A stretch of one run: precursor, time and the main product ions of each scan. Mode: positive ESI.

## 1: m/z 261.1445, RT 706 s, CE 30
{"msms": {"261.1443": 1.000,"215.1388": 0.130}}

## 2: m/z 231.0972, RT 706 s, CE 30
{"msms": {"70.0658": 1.000,"231.0974": 0.163}}

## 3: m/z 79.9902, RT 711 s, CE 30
{"msms": {"53.0392": 1.000,"57.0396": 0.438,"75.9466": 0.433,"55.0076": 0.424,"53.0029": 0.384}}

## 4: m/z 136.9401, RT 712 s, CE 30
{"msms": {"137.0651": 1.000,"137.0459": 0.726,"137.0588": 0.302,"137.1073": 0.297,"137.0707": 0.176}}

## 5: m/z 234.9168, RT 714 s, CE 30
{"msms": {"136.9401": 1.000}}

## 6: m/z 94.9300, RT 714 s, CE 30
{"msms": {"94.9300": 1.000,"78.0344": 0.016,"68.0501": 0.016,"54.0346": 0.009}}

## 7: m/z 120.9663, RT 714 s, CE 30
{"msms": {"81.2446": 1.000,"65.0023": 0.988,"88.7122": 0.965,"68.0776": 0.920,"74.9406": 0.920,"110.6592": 0.909,"91.1539": 0.862,"54.1945": 0.854,"66.3296": 0.823,"52.6274": 0.793,"53.6416": 0.784}}

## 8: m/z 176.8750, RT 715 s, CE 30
{"msms": {"176.8753": 1.000}}

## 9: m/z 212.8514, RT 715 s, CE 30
{"msms": {"212.8517": 1.000,"94.9300": 0.010}}

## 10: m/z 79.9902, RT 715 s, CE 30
{"msms": {"67.0731": 1.000,"50.7014": 0.908,"69.8983": 0.887,"58.0024": 0.830}}

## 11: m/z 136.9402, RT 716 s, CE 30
{"msms": {"95.6977": 1.000,"51.9857": 0.966,"60.5723": 0.923,"51.0266": 0.868}}

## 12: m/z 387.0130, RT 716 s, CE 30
{"msms": {"251.0305": 1.000,"148.9401": 0.403,"270.8291": 0.330,"303.0252": 0.277,"321.0358": 0.098,"212.8515": 0.098,"209.0087": 0.053,"250.8075": 0.049,"234.0036": 0.041,"190.9983": 0.036,"288.8395": 0.028,"305.0408": 0.027,"163.9509": 0.025,"277.0461": 0.025}}

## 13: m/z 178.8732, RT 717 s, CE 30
{"msms": {"178.8732": 1.000,"179.0634": 0.016}}

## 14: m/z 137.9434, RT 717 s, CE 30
{"msms": {"70.0657": 1.000,"121.9109": 0.207,"115.1504": 0.191,"105.1132": 0.190}}

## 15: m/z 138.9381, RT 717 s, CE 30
{"msms": {"87.4044": 1.000,"69.2827": 0.913,"55.7468": 0.853,"71.2113": 0.735}}

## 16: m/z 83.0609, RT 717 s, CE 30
{"msms": {"83.0609": 1.000,"56.0501": 0.052,"55.0299": 0.015,"68.0511": 0.014,"50.0166": 0.012}}

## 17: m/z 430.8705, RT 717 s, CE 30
{"msms": {"136.9402": 1.000,"234.9169": 0.052,"234.8335": 0.046,"250.8074": 0.038}}

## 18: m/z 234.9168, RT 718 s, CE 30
{"msms": {"136.9402": 1.000}}

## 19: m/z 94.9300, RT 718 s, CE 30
{"msms": {"94.9300": 1.000,"62.4113": 0.011,"80.5380": 0.011}}

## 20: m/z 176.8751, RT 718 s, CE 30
{"msms": {"176.8752": 1.000}}

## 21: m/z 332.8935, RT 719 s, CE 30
{"msms": {"136.9402": 1.000}}

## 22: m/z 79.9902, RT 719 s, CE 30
{"msms": {"51.2403": 1.000,"76.3909": 0.951,"53.0393": 0.939}}

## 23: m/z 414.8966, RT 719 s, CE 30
{"msms": {"136.9402": 1.000,"218.9430": 0.072,"234.9168": 0.035}}

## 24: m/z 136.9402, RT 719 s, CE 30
{"msms": {"96.9717": 1.000,"91.6313": 0.926,"59.7691": 0.910,"51.9534": 0.882,"96.2506": 0.867,"51.4380": 0.769}}

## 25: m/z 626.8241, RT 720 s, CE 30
{"msms": {"136.9402": 1.000,"234.9169": 0.661}}

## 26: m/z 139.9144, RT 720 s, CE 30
{"msms": {"98.9757": 1.000,"63.7851": 0.408,"90.9273": 0.396,"118.7939": 0.387,"53.2828": 0.376,"91.1271": 0.359,"107.5711": 0.352,"52.5486": 0.342,"65.1236": 0.339,"93.3063": 0.337,"69.1854": 0.326}}

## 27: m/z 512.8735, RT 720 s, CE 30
{"msms": {"136.9402": 1.000,"218.9431": 0.112,"234.9170": 0.111}}

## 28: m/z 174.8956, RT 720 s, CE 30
{"msms": {"174.8958": 1.000,"156.8852": 0.222,"122.5960": 0.031,"84.6116": 0.030,"95.6997": 0.028,"147.6040": 0.027,"140.9796": 0.027,"116.7358": 0.026,"144.4687": 0.026,"64.6167": 0.026,"130.7222": 0.025,"102.5350": 0.025,"78.8191": 0.024,"70.4408": 0.023}}

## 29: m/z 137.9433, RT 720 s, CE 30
{"msms": {"63.9167": 1.000,"50.0301": 0.956,"71.0912": 0.935,"76.9964": 0.920,"57.9370": 0.894,"55.0855": 0.889,"67.0685": 0.877}}

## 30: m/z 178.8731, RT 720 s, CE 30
{"msms": {"178.8733": 1.000,"179.0636": 0.010}}

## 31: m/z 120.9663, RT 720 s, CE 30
{"msms": {"90.8728": 1.000,"108.9982": 0.893,"75.0419": 0.881,"87.1139": 0.864,"87.0881": 0.852,"95.0422": 0.844}}

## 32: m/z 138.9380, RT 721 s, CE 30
{"msms": {"126.7536": 1.000,"61.0639": 0.989,"90.2599": 0.883,"109.1778": 0.837,"65.2400": 0.821,"82.7521": 0.802,"95.0660": 0.794,"73.9798": 0.785,"70.6134": 0.744,"62.1317": 0.738}}

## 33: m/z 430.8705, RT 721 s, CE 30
{"msms": {"136.9402": 1.000,"234.9169": 0.055,"234.8335": 0.022}}

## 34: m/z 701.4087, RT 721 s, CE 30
{"msms": {"701.4091": 1.000,"263.7326": 0.110,"470.5438": 0.110,"673.5355": 0.102,"191.9958": 0.099,"71.0619": 0.090,"286.2437": 0.087,"107.9410": 0.087}}

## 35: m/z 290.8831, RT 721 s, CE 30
{"msms": {"94.9301": 1.000,"130.0863": 0.066,"84.0813": 0.052}}

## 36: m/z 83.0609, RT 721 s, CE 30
{"msms": {"83.0609": 1.000,"56.0501": 0.069,"55.4737": 0.025}}

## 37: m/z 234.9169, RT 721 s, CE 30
{"msms": {"136.9401": 1.000}}

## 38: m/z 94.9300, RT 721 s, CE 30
{"msms": {"94.9300": 1.000,"87.6680": 0.011,"50.3106": 0.011,"66.1824": 0.011,"71.4315": 0.010}}

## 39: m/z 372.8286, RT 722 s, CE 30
{"msms": {"176.8752": 1.000}}

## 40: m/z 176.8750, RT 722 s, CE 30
{"msms": {"176.8752": 1.000}}

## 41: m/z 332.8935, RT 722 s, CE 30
{"msms": {"136.9402": 1.000}}

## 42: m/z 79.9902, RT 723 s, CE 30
{"msms": {"61.7027": 1.000,"61.9614": 0.998,"74.6720": 0.970,"55.2626": 0.922}}

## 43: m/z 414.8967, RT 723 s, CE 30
{"msms": {"136.9402": 1.000,"218.9430": 0.076,"234.9170": 0.033}}

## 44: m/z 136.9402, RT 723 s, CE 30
{"msms": {"99.3857": 1.000,"117.5529": 0.961,"54.2753": 0.893,"112.5847": 0.869,"80.2177": 0.847,"66.1857": 0.845,"68.8081": 0.792}}

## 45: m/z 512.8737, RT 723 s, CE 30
{"msms": {"136.9401": 1.000,"218.9430": 0.121,"234.9169": 0.109}}

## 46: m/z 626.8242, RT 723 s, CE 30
{"msms": {"136.9401": 1.000,"234.9169": 0.575}}

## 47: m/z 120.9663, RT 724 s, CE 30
{"msms": {"107.7663": 1.000,"85.7733": 0.933,"95.5409": 0.929,"104.0027": 0.804,"60.3826": 0.743}}

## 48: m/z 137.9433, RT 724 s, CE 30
{"msms": {"121.1230": 1.000,"130.8645": 0.980,"56.0149": 0.761}}

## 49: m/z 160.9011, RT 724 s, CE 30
{"msms": {"160.9013": 1.000}}

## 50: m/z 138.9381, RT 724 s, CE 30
{"msms": {"121.1255": 1.000,"133.0592": 0.938,"101.1298": 0.923,"62.8881": 0.802}}

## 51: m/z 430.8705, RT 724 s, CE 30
{"msms": {"136.9402": 1.000,"234.8335": 0.070,"234.9168": 0.049,"250.8074": 0.046}}

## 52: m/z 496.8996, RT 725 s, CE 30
{"msms": {"136.9402": 1.000,"218.9430": 0.136,"234.9169": 0.052}}

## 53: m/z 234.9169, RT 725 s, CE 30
{"msms": {"136.9401": 1.000}}

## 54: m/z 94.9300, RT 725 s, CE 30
{"msms": {"94.9301": 1.000,"64.9949": 0.012,"63.5191": 0.011}}

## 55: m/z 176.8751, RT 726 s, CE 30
{"msms": {"176.8752": 1.000,"94.9300": 0.013}}

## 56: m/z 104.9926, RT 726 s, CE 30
{"msms": {"61.0848": 1.000,"60.0814": 0.717,"85.8988": 0.292,"74.9360": 0.271}}

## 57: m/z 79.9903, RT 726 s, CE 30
{"msms": {"51.1672": 1.000}}

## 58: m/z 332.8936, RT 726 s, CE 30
{"msms": {"136.9402": 1.000,"234.8336": 0.033}}

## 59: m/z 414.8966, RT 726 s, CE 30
{"msms": {"136.9402": 1.000,"218.9430": 0.068,"234.8335": 0.065,"218.8596": 0.030,"234.9170": 0.029}}

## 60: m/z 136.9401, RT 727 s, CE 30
{"msms": {"78.2178": 1.000,"92.8736": 0.900,"110.8631": 0.893,"55.7298": 0.879,"66.8097": 0.873,"69.3925": 0.865,"97.6551": 0.855,"95.4348": 0.832,"118.2014": 0.825,"68.7611": 0.824,"60.2146": 0.800,"104.1850": 0.747,"110.6096": 0.726,"72.3808": 0.671}}

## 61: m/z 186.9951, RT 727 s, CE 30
{"msms": {"104.9927": 1.000}}

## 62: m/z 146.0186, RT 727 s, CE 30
{"msms": {"73.8989": 1.000,"125.0275": 0.920,"68.0207": 0.893,"93.0934": 0.873}}

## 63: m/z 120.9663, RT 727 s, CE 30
{"msms": {"81.9329": 1.000,"90.5044": 0.958,"101.6005": 0.930,"79.7239": 0.914,"118.4889": 0.891,"57.4570": 0.852,"61.9064": 0.850}}

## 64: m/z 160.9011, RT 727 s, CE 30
{"msms": {"160.9013": 1.000,"78.9562": 0.014}}

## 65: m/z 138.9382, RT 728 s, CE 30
{"msms": {"107.2965": 1.000,"52.8065": 0.989,"63.3405": 0.941,"93.5379": 0.895,"79.4391": 0.881,"72.7693": 0.866,"129.2939": 0.786,"59.6909": 0.777,"59.7181": 0.771,"59.5189": 0.692,"55.1680": 0.685}}

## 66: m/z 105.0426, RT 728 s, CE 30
{"msms": {"60.0815": 1.000,"76.1006": 0.860}}

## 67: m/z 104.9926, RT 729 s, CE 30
{"msms": {"61.0089": 1.000,"75.1958": 0.833,"56.8636": 0.765,"81.2618": 0.748,"82.9891": 0.748,"74.2628": 0.701}}

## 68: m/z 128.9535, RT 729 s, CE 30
{"msms": {"128.9536": 1.000,"62.9824": 0.169}}

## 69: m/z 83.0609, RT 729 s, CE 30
{"msms": {"83.0609": 1.000,"56.0502": 0.066,"75.0679": 0.017,"65.8894": 0.015,"75.0256": 0.015}}

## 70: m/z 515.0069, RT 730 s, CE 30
{"msms": {"186.9953": 1.000,"104.9926": 0.420,"268.9981": 0.237}}

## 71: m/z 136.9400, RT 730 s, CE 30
{"msms": {"58.1934": 1.000,"54.0165": 0.921,"51.2705": 0.823,"51.3306": 0.809,"111.0066": 0.768}}

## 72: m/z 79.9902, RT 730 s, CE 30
{"msms": {"77.0945": 1.000,"63.8528": 0.980,"56.3089": 0.956,"62.3497": 0.943,"66.7091": 0.936,"54.8001": 0.908}}

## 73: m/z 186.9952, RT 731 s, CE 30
{"msms": {"104.9927": 1.000}}

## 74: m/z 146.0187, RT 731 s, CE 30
{"msms": {"87.0445": 1.000,"95.7030": 0.604,"57.4243": 0.549,"104.2341": 0.528,"83.2141": 0.525,"66.4193": 0.495,"107.5489": 0.470,"125.6806": 0.448,"86.6041": 0.447}}

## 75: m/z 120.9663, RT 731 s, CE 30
{"msms": {"104.2963": 1.000,"88.5031": 0.999,"97.2151": 0.992,"58.5263": 0.944,"71.8874": 0.919,"72.8272": 0.878,"65.6930": 0.854,"63.5878": 0.837}}

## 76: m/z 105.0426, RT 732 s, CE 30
{"msms": {"96.3748": 1.000,"76.8395": 0.930,"93.7439": 0.893,"84.1233": 0.892,"87.3681": 0.863,"77.6401": 0.821,"68.8526": 0.812}}

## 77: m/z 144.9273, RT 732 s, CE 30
{"msms": {"144.9272": 1.000,"87.0858": 0.049,"105.0134": 0.045,"78.8990": 0.044,"100.0935": 0.037,"71.0053": 0.037}}

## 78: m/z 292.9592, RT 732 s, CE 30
{"msms": {"128.9536": 1.000}}

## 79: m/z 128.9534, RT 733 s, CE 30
{"msms": {"128.9536": 1.000,"62.9824": 0.141,"112.8928": 0.008}}

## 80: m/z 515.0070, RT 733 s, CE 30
{"msms": {"186.9952": 1.000,"104.9926": 0.433,"268.9980": 0.235}}

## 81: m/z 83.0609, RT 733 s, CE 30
{"msms": {"83.0609": 1.000,"56.0502": 0.053,"51.6869": 0.013,"61.1570": 0.012,"64.1185": 0.011}}

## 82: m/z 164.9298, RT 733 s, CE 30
{"msms": {"164.9299": 1.000,"62.9824": 0.081,"142.0348": 0.055,"124.0243": 0.013,"160.0452": 0.010,"119.0191": 0.008}}

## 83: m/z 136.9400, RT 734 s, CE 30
{"msms": {"78.0806": 1.000,"69.0571": 0.946,"75.0239": 0.902}}

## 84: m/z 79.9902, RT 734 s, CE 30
{"msms": {"53.0391": 1.000,"54.4739": 0.881,"53.6926": 0.789,"64.2330": 0.749}}

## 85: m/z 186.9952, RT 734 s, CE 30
{"msms": {"104.9926": 1.000}}

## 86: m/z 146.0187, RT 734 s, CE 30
{"msms": {"87.0444": 1.000,"60.0814": 0.321,"85.8900": 0.172,"98.8741": 0.169}}

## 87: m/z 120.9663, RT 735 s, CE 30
{"msms": {"72.6147": 1.000,"51.0909": 0.958,"64.0669": 0.936,"83.7767": 0.904,"59.2061": 0.844,"65.3975": 0.784}}

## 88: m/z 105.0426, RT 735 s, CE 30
{"msms": {"79.1899": 1.000,"80.8210": 0.910,"78.3334": 0.698}}

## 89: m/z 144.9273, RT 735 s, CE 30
{"msms": {"144.9272": 1.000,"77.0681": 0.037,"59.9126": 0.036,"54.0508": 0.036}}

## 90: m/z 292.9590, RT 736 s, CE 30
{"msms": {"128.9537": 1.000}}

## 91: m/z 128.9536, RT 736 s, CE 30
{"msms": {"128.9535": 1.000,"62.9824": 0.157,"84.9641": 0.016,"84.8882": 0.010,"65.9093": 0.009}}

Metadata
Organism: Mus musculus
MS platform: Thermo Q Exactive HF-X Orbitrap
Material: Liver
Extract: acetonitrile/methanol/water 4/4/2
Treatment: fasting 18 h
Method: HILIC positive mode
Genotype: hepatic Pptc7 knockout
Run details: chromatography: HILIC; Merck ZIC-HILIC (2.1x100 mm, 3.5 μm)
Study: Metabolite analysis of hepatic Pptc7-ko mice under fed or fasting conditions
